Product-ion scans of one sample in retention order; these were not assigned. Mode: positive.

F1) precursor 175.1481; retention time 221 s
strong (>30%): 119.0855 133.1010 175.1479
medium (5-30%): 55.0549 69.0704 81.0703 91.0546 93.0703 95.0857 105.0700 107.0858 147.1166 151.9396
weak (<5%): 133.9290

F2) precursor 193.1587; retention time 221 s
strong (>30%): 93.0702 107.0856 135.1167
medium (5-30%): 69.0703 81.0702 95.0859 105.0699 107.9599 109.0647 119.0856 133.1011 137.0958 175.1479 193.1584

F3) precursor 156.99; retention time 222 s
strong (>30%): 106.9921 115.9641 125.0025
medium (5-30%): 53.9398 74.9380 78.9974 92.9484 97.0079 126.9554 133.9745
weak (<5%): 72.9376 110.0714 113.9637

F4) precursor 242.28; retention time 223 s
strong (>30%): 242.2839
medium (5-30%): 142.1589 186.2213 208.8835
weak (<5%): 57.0704 113.9641 143.1629 184.2057 190.8719 209.8831 218.8669 226.8951 231.8994 236.8783

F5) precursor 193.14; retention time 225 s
strong (>30%): 119.0492
medium (5-30%): 100.0759 120.0525 193.1417

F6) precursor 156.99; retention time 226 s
strong (>30%): 106.9921 115.9641 125.0025
medium (5-30%): 74.9380 78.9975 92.9484 97.0078 126.9553 133.9745
weak (<5%): 53.9398 72.9376 110.0713 133.9500

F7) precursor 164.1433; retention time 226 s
strong (>30%): 113.9637 164.1430
medium (5-30%): 55.9350 72.9375 90.9480 131.9741
weak (<5%): 84.9599 95.0492 100.0243 107.0855

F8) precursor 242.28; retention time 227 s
strong (>30%): 242.2838
medium (5-30%): 113.9637 142.1588 186.2217 190.8727 208.8832 218.8671 226.8943 231.8990 236.8777
weak (<5%): 56.9654 184.2064 206.8679 209.8845

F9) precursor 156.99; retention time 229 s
strong (>30%): 106.9921 115.9641 125.0024
medium (5-30%): 72.9376 74.9380 78.9974 92.9484 97.0078 126.9553 133.9744
weak (<5%): 53.9397 113.9637 133.9500

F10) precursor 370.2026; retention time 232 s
strong (>30%): 58.0657 106.0653
medium (5-30%): 313.1444 370.2021
weak (<5%): 107.0685

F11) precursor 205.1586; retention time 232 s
strong (>30%): 147.1165 187.1478 205.1583
medium (5-30%): 71.0496 81.0702 93.0703 95.0858 105.0699 107.0854 113.0961 113.9637 119.0855 131.0853 145.1009

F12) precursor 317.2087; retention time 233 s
strong (>30%): 317.2082
medium (5-30%): 217.1199
weak (<5%): 161.9710 275.9715 279.0313 299.2005

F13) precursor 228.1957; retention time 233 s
strong (>30%): 67.0548 81.0703 83.0859 95.0858 109.1013
medium (5-30%): 55.0549 69.0704 93.0702 97.1014 107.0858 119.0855 123.1170 133.1011 175.1480

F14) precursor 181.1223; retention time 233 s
strong (>30%): 107.0857 111.0442 181.1220
medium (5-30%): 55.0549 57.0705 83.0495 93.0701 95.0859 116.9719 125.0597 135.0803 135.1167 145.1009 163.1115

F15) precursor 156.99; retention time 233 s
strong (>30%): 106.9921 115.9641 125.0024
medium (5-30%): 53.9397 74.9380 78.9974 92.9484 97.0078 102.0915 126.9554 133.9744
weak (<5%): 72.9375 110.0713 113.9638

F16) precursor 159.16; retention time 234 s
strong (>30%): 55.9350 102.0915 117.9595 128.9506 135.9451 146.9611 159.1572
medium (5-30%): 57.0705 72.9376 88.9687 90.9480 107.9505 114.9716 153.9556

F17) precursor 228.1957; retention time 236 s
strong (>30%): 81.0703 83.0859 95.0858 109.1013
medium (5-30%): 55.0549 67.0548 69.0703 93.0702 97.1014 111.0806 119.0856 123.1167 133.1008 175.1477

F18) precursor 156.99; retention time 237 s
strong (>30%): 74.9380 106.9921 115.9641 125.0024
medium (5-30%): 78.9974 92.9483 97.0078 102.0915 126.9552 133.9744
weak (<5%): 53.9397 72.9377 110.0713

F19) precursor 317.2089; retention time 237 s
strong (>30%): 317.2082
medium (5-30%): 119.0279 128.0374 156.8964

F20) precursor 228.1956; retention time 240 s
strong (>30%): 67.0547 81.0703 83.0859 95.0858 109.1014
medium (5-30%): 55.0548 69.0703 93.0700 97.1012 119.0855 123.1164 133.1009 175.1478 212.0648

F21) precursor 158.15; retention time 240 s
strong (>30%): 55.9350 97.0078 106.9921 125.0024 128.9506 135.9451
medium (5-30%): 78.9974 90.9480 102.0916 107.9505 117.9595 146.9611 153.9556 158.1537

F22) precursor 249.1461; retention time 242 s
strong (>30%): 217.1197
medium (5-30%): 175.1091 203.9376 208.9433 218.1227 226.9544
weak (<5%): 95.0855 105.0697 107.0859 185.9279 203.8809

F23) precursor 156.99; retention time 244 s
strong (>30%): 74.9380 106.9921 115.9641 125.0025
medium (5-30%): 78.9974 92.9483 97.0078 126.9554 133.9745
weak (<5%): 53.9397 72.9376 110.0715 113.9637

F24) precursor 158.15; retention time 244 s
strong (>30%): 55.9350 106.9921 125.0025 128.9507 135.9452
medium (5-30%): 78.9974 90.9480 97.0078 107.9505 114.9716 117.9595 146.9611 153.9556 158.1537

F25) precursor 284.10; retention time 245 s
strong (>30%): 268.0724 284.0993
medium (5-30%): 239.0695 269.0758

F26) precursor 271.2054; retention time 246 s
strong (>30%): 81.0703 95.0859 105.0701 107.0860 119.0855 145.1011 157.1012 159.1171 201.1635 213.1639 253.1954 271.2072
medium (5-30%): 109.1013 121.1011

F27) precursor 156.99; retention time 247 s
strong (>30%): 106.9921 115.9641 125.0024
medium (5-30%): 74.9380 78.9974 92.9484 97.0078 126.9553 133.9744
weak (<5%): 53.9397

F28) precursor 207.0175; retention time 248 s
strong (>30%): 115.9641 184.9688
medium (5-30%): 133.9744 174.9848
weak (<5%): 81.0703 147.1168

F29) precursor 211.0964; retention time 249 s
strong (>30%): 165.0909 178.0622 193.0856
medium (5-30%): 119.9570 123.0442 137.0595 151.0388 179.0662 211.0954

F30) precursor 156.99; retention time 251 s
strong (>30%): 106.9921 115.9641 125.0025
medium (5-30%): 74.9380 78.9975 92.9484 97.0079 126.9554 133.9745

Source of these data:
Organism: Euphorbiaceae
Acquired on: Q-Exactive Plus
Preparation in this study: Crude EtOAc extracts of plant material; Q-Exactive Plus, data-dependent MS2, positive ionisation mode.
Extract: ethyl acetate
Material: plant crude extract
Method: Q-Exactive Plus, ddMS2, positive mode
Setting: New Caledonia
Data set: New Caledonian Euphorbiaceae part1
